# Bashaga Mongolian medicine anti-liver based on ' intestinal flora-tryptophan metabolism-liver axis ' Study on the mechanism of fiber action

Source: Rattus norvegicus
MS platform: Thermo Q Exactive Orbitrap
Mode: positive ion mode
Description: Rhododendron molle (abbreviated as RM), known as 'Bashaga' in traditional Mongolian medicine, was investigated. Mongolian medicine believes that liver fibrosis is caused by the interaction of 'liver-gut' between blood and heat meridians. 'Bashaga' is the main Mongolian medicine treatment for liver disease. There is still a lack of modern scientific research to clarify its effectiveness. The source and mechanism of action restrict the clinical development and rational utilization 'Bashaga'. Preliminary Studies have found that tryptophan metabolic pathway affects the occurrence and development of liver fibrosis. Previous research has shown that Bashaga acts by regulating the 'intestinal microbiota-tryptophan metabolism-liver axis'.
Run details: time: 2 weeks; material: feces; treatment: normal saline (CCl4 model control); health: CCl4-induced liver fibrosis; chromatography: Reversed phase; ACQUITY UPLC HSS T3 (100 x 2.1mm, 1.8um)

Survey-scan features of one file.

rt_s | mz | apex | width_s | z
445 | 201.2350 | 1.9e5 | 15 | -
445 | 748.4448 | 1.6e5 | 20 | -
445 | 433.3315 | 1.5e5 | 22 | -
445 | 483.3084 | 1.4e5 | 15 | -
447 | 370.2953 | 1.5e6 | 9 | -
447 | 401.3416 | 1.3e6 | 9 | 1
447 | 295.2633 | 1.1e6 | 17 | -
447 | 293.2476 | 1.1e6 | 26 | 1
447 | 261.2215 | 8.9e5 | 9 | -
447 | 415.3209 | 7.2e5 | 9 | -
447 | 383.3310 | 6.7e5 | 9 | -
447 | 459.3471 | 4.4e5 | 11 | -
447 | 556.3692 | 4.1e5 | 11 | -
447 | 454.3893 | 3.6e5 | 7 | -
447 | 243.2109 | 2.8e5 | 11 | -
447 | 186.0763 | 2.2e5 | 9 | -
447 | 729.4094 | 2.0e5 | 28 | -
447 | 126.0553 | 2.0e5 | 15 | -
447 | 300.2721 | 1.8e5 | 9 | -
449 | 428.3738 | 8.7e5 | 11 | -
449 | 661.5249 | 7.0e5 | 13 | 1
449 | 371.2796 | 6.1e5 | 17 | -
449 | 431.3127 | 4.0e5 | 13 | -
449 | 229.1437 | 2.1e5 | 13 | -
449 | 130.1640 | 1.9e5 | 33 | -
449 | 253.1800 | 1.5e5 | 7 | -
451 | 320.1050 | 1.3e6 | 7 | -
451 | 387.2895 | 3.1e5 | 7 | -
451 | 360.2278 | 2.8e5 | 87 | -
451 | 389.2484 | 2.6e5 | 39 | 2
451 | 481.3291 | 2.1e5 | 24 | -
451 | 233.1538 | 1.7e5 | 13 | -
451 | 387.2528 | 1.6e5 | 9 | -
453 | 439.3207 | 8.6e5 | 11 | 1
453 | 502.2909 | 2.3e5 | 9 | -
453 | 948.5380 | 1.4e5 | 17 | -
456 | 566.4278 | 8.9e5 | 9 | 1
456 | 554.4208 | 5.4e5 | 11 | 1
456 | 144.0657 | 5.1e5 | 11 | -
456 | 346.2589 | 3.8e5 | 9 | -
456 | 588.4097 | 3.5e5 | 11 | 1
456 | 200.2502 | 2.0e5 | 39 | -
458 | 441.3731 | 9.1e5 | 11 | -
458 | 200.2279 | 5.2e5 | 39 | -
458 | 355.2632 | 4.6e5 | 15 | -
458 | 331.2843 | 4.4e5 | 9 | -
458 | 543.2915 | 4.3e5 | 11 | 1
458 | 321.2426 | 3.4e5 | 13 | -
458 | 565.2736 | 2.4e5 | 13 | -
460 | 423.3623 | 9.6e5 | 15 | 1
460 | 659.3536 | 5.1e5 | 17 | 1
460 | 307.2270 | 4.6e5 | 11 | -
460 | 217.1954 | 3.4e5 | 17 | -
460 | 275.2007 | 2.7e5 | 15 | -
460 | 473.3090 | 2.1e5 | 13 | -
460 | 424.3292 | 2.1e5 | 26 | -
460 | 273.2215 | 1.7e5 | 20 | -
460 | 719.4473 | 1.4e5 | 57 | -
460 | 166.9833 | 1.4e5 | 87 | -
460 | 147.1211 | 1.3e5 | 83 | -
460 | 681.3349 | 1.2e5 | 13 | -
462 | 205.1589 | 2.0e6 | 9 | -
462 | 193.1590 | 1.3e6 | 9 | -
462 | 441.3369 | 1.2e6 | 11 | 1
462 | 468.3088 | 1.1e6 | 11 | 1
462 | 271.2270 | 9.5e5 | 9 | -
462 | 177.1640 | 9.2e5 | 9 | -
462 | 233.1902 | 8.9e5 | 9 | -
462 | 175.1484 | 8.9e5 | 9 | -
462 | 189.1640 | 8.6e5 | 9 | -
462 | 391.3361 | 8.4e5 | 9 | -
462 | 221.1903 | 8.1e5 | 9 | -
462 | 337.2739 | 8.0e5 | 9 | -
462 | 219.1745 | 7.9e5 | 9 | -
462 | 405.3004 | 7.4e5 | 9 | -
462 | 255.2320 | 7.1e5 | 11 | -
462 | 544.3378 | 6.7e5 | 9 | -
462 | 237.2215 | 6.6e5 | 11 | -
462 | 215.1797 | 6.6e5 | 9 | -
462 | 245.1902 | 6.5e5 | 9 | -
462 | 203.1797 | 6.3e5 | 9 | -
462 | 702.4628 | 6.1e5 | 15 | 1
462 | 201.1640 | 5.9e5 | 9 | -
462 | 187.1484 | 5.5e5 | 9 | -
462 | 207.1746 | 5.2e5 | 11 | -
462 | 259.2059 | 3.9e5 | 11 | -
462 | 411.3261 | 3.7e5 | 13 | -
462 | 229.1951 | 3.2e5 | 9 | -
462 | 159.1171 | 3.0e5 | 11 | -
462 | 119.0860 | 2.7e5 | 13 | -
462 | 173.1328 | 2.5e5 | 9 | -
462 | 121.1015 | 2.5e5 | 33 | -
462 | 219.2110 | 2.5e5 | 13 | -
462 | 231.1747 | 2.3e5 | 13 | -
462 | 235.2060 | 2.1e5 | 7 | -
462 | 191.1796 | 1.9e5 | 22 | -
462 | 177.1276 | 1.5e5 | 11 | -
462 | 804.5311 | 1.4e5 | 11 | -
462 | 195.1747 | 1.3e5 | 20 | -
464 | 457.3316 | 1.8e6 | 9 | 1
